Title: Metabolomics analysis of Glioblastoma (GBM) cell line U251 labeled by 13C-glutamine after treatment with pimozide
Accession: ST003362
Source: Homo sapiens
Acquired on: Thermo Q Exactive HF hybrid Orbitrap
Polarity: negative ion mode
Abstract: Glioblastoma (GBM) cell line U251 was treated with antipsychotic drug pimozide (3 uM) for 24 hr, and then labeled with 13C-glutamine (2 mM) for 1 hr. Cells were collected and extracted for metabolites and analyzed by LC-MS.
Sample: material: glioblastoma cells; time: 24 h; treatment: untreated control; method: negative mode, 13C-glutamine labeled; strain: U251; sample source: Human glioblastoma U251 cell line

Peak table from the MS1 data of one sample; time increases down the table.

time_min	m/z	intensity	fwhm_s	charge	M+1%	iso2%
6.43	427.173	1.6e5	2	-	-	-
6.44	130.957	1.3e6	8	-	-	-
6.44	305.963	2.7e5	7	-	-	-
6.44	177.903	2.1e5	2	-	-	-
6.44	172.830	1.9e5	2	-	-	-
6.44	101.934	1.7e5	2	-	-	-
6.44	114.056	1.1e6	4	-	-	-
6.44	228.010	7.1e5	6	-	-	-
6.44	196.036	1.6e5	5	-	-	-
6.44	204.033	2.1e5	2	-	-	-
6.44	348.874	1.7e5	1	-	-	-
6.44	161.842	1.3e6	11	-	-	-
6.44	132.900	1.1e6	11	-	-	-
6.44	194.029	5.3e5	8	-	-	-
6.44	174.077	1.7e5	1	-	-	-
6.44	263.962	3.4e5	8	-	-	-
6.44	146.046	2.6e5	9	-	-	-
6.44	461.177	1.7e5	4	-	-	-
6.45	132.954	5.4e5	8	-	-	-
6.45	220.072	2.7e5	4	-	-	-
6.45	542.246	2.6e5	2	-	-	-
6.45	132.030	1.9e5	4	-	-	-
6.45	193.073	2.4e5	5	-	-	-
6.45	190.061	1.7e5	1	-	-	-
6.46	160.061	2.0e5	4	-	-	-
6.47	176.950	4.8e5	11	-	-	-
6.47	144.066	2.5e5	5	-	-	-
6.47	170.046	2.4e5	2	-	-	-
6.47	312.908	1.6e5	1	-	-	-
6.47	198.954	1.5e5	1	-	-	-
6.48	182.988	1.2e6	23	-	-	-
6.48	270.897	5.5e5	10	-	-	-
6.48	129.019	3.5e5	9	-	-	-
6.48	320.932	3.4e5	4	-	-	-
6.48	128.999	3.3e5	2	-	-	-
6.48	364.889	3.0e5	2	-	-	-
6.48	168.832	1.7e5	2	-	-	-
6.48	268.901	7.0e5	12	-	-	-
6.48	259.129	6.4e5	3	1	9	-
6.48	139.985	2.7e5	2	-	-	-
6.48	130.996	2.2e5	1	-	-	-
6.48	173.957	1.8e5	3	-	-	-
6.48	152.047	1.8e5	6	-	-	-
6.48	262.060	1.6e5	1	-	-	-
6.49	236.929	6.4e5	8	-	-	-
6.49	238.926	3.3e5	6	-	-	-
6.51	219.045	1.0e6	4	-	-	-
6.51	139.051	2.3e5	2	-	-	-
6.51	181.072	2.7e5	4	-	-	-
6.51	279.866	2.0e5	5	-	-	-
6.52	305.044	2.6e5	5	-	-	-
6.53	72.943	5.7e5	6	-	-	-
6.53	70.946	7.9e5	6	-	-	-
6.53	265.850	2.0e5	5	-	-	-
6.54	175.044	4.0e5	4	1	21	-
6.55	150.031	1.2e6	3	-	-	-
6.55	145.014	9.1e5	3	-	-	-
6.55	101.024	3.2e5	4	-	-	-
6.55	130.051	2.3e5	9	-	-	-
6.55	105.038	3.0e5	3	-	-	-
6.55	328.114	2.4e5	3	-	-	-
6.55	259.004	7.2e5	2	-	-	-
6.56	379.077	2.0e5	1	-	-	-
6.56	381.073	1.6e5	1	-	-	-
6.57	158.939	1.6e5	7	-	-	-
6.57	140.976	3.4e5	4	-	-	-
6.58	134.943	2.8e5	2	-	-	-
6.58	712.347	1.9e5	1	-	-	-
6.58	632.421	1.2e6	2	-	-	-
6.58	552.496	6.5e5	2	-	-	-
6.58	488.550	5.6e5	2	-	-	-
6.58	142.975	5.1e5	3	-	-	-
6.58	266.795	2.7e5	2	-	-	-
6.58	626.430	2.6e5	2	-	-	-
6.58	342.725	1.8e5	1	-	-	-
6.58	564.480	1.6e5	1	-	-	-
6.58	628.427	7.8e5	2	-	-	-
6.58	562.482	5.6e5	2	-	-	-
6.58	414.618	3.8e5	2	-	-	-
6.58	87.973	3.0e5	2	-	-	-
6.58	710.349	3.0e5	2	-	-	-
6.58	89.970	2.5e5	3	-	-	-
6.58	270.790	1.8e5	1	-	-	-
6.58	778.290	1.6e5	1	-	-	-
6.58	338.688	1.5e6	2	-	-	-
6.58	478.564	1.5e6	2	-	-	-
6.58	560.486	1.5e6	2	-	-	-
6.58	412.621	1.4e6	2	-	-	-
6.58	114.894	1.3e6	3	-	-	-
6.58	630.424	1.2e6	2	-	-	-
6.58	188.826	1.1e6	2	-	-	-
6.58	706.355	7.8e5	2	-	-	-
6.58	634.418	7.7e5	2	-	-	-
6.58	132.946	6.8e5	2	-	-	-
6.58	704.357	6.2e5	2	-	-	-
6.58	708.351	5.8e5	2	-	-	-
6.58	335.050	5.3e5	2	-	-	-
6.58	264.756	5.0e5	2	-	-	-
6.58	237.834	4.3e5	2	-	-	-
6.58	702.360	3.8e5	2	-	-	-
6.58	337.047	3.6e5	2	-	-	-
6.58	235.837	3.3e5	2	-	-	-
6.58	268.792	3.3e5	2	-	-	-
6.58	329.929	3.3e5	2	-	-	-
6.58	239.832	2.9e5	2	-	-	-
6.58	636.416	2.9e5	2	-	-	-
6.58	340.686	2.8e5	2	-	-	-
6.58	782.284	1.8e5	1	-	-	-
6.58	780.286	2.7e5	1	-	-	-
6.58	122.926	2.2e5	2	-	-	-
6.58	289.069	1.8e5	4	-	-	-
6.58	344.723	1.6e5	1	-	-	-
6.59	216.043	2.3e5	2	-	-	-
6.59	253.999	8.1e5	2	1	7	43
6.59	327.931	4.5e5	2	-	-	-
6.59	263.097	4.5e5	2	-	-	-
6.59	616.448	1.7e5	1	-	-	-
6.59	540.516	4.2e5	1	-	-	-
6.59	542.514	3.2e5	2	-	-	-
6.59	614.450	1.8e5	1	-	-	-
6.59	106.959	1.6e5	2	-	-	-
6.59	544.511	1.5e5	1	-	-	-
6.60	390.655	1.0e6	1	-	-	-
6.60	392.652	9.0e5	1	-	-	-
6.60	464.587	6.0e5	2	-	-	-
6.60	466.584	5.9e5	2	-	-	-
6.60	468.581	4.5e5	2	-	-	-
6.60	388.658	4.1e5	1	-	-	-
6.60	538.519	2.7e5	1	-	-	-
6.60	462.590	2.4e5	1	-	-	-
6.60	470.579	2.1e5	1	-	-	-
6.60	396.647	1.9e5	1	-	-	-
6.60	314.725	1.4e6	1	-	-	-
6.60	320.717	8.4e5	1	-	-	-
6.60	394.649	5.0e5	1	-	-	-
6.60	322.715	1.8e5	1	-	-	-
6.60	242.790	1.4e6	1	-	-	-
6.60	240.793	9.1e5	1	-	-	-
6.60	244.787	7.8e5	1	-	-	-
6.60	376.678	3.2e5	1	-	-	-
6.60	246.784	2.3e5	1	-	-	-
6.60	372.683	1.6e5	1	-	-	-
6.60	300.748	1.1e6	1	-	-	-
6.60	170.855	8.0e5	1	-	-	-
6.60	302.746	7.3e5	1	-	-	-
6.60	298.751	6.4e5	1	-	-	-
6.60	374.681	3.7e5	1	-	-	-
6.60	304.743	2.8e5	1	-	-	-
6.60	450.610	2.0e5	1	-	-	-
6.60	378.675	2.0e5	1	-	-	-
6.61	358.707	2.0e5	1	-	-	-
6.61	226.816	6.5e5	1	-	-	-
6.61	224.819	4.3e5	2	-	-	-
6.61	228.813	3.7e5	1	-	-	-
6.61	284.774	8.4e5	2	-	-	-
6.61	286.771	5.7e5	2	-	-	-
6.61	282.777	4.4e5	2	-	-	-
6.61	288.769	2.2e5	2	-	-	-
6.61	342.733	1.7e5	2	-	-	-
6.62	82.972	1.2e6	6	-	-	-
6.63	156.878	2.8e5	3	-	-	-
6.63	324.762	2.8e5	3	-	-	-
6.64	270.797	1.5e6	3	-	-	-
6.64	266.803	1.4e6	3	-	-	-
6.64	386.714	1.9e5	2	-	-	-
6.64	384.718	1.6e5	2	-	-	-
6.64	212.839	1.1e6	3	-	-	-
6.64	326.759	6.0e5	3	-	-	-
6.64	272.794	5.0e5	3	-	-	-
6.64	328.756	4.9e5	3	-	-	-
6.64	119.947	2.5e5	3	-	-	-
6.64	330.753	2.2e5	2	-	-	-
6.65	212.023	5.3e5	2	-	-	-
6.65	236.929	5.6e5	1	-	-	-
6.65	102.019	4.3e5	4	-	-	-
6.65	144.030	3.8e5	5	-	-	-
6.65	99.926	3.5e5	1	-	-	-
6.65	115.921	2.5e5	1	-	-	-
6.65	117.019	1.3e6	5	-	-	-
6.65	182.989	7.7e5	2	-	-	-
6.65	268.900	7.0e5	1	-	-	-
6.65	158.082	3.3e5	5	-	-	-
6.65	147.068	2.4e5	5	-	-	-
6.65	105.019	2.4e5	2	-	-	-
6.65	145.014	2.3e5	1	-	-	-
6.65	238.926	2.1e5	1	-	-	-
6.65	265.851	2.0e5	1	-	-	-
6.65	279.866	2.0e5	1	-	-	-
6.65	144.924	2.0e5	1	-	-	-
6.65	175.953	1.8e5	1	-	-	-
6.65	112.999	1.8e5	2	-	-	-
6.65	166.833	1.3e6	1	1	13	-
6.65	232.924	1.2e6	1	-	-	-
6.65	211.930	1.1e6	1	-	-	-
6.65	161.842	9.0e5	1	-	-	-
6.65	290.904	8.2e5	1	-	-	-
6.65	287.052	8.0e5	2	1	14	-
6.65	234.920	7.1e5	1	-	-	-
6.65	287.911	5.9e5	1	-	-	-
6.65	270.897	5.5e5	1	-	-	-
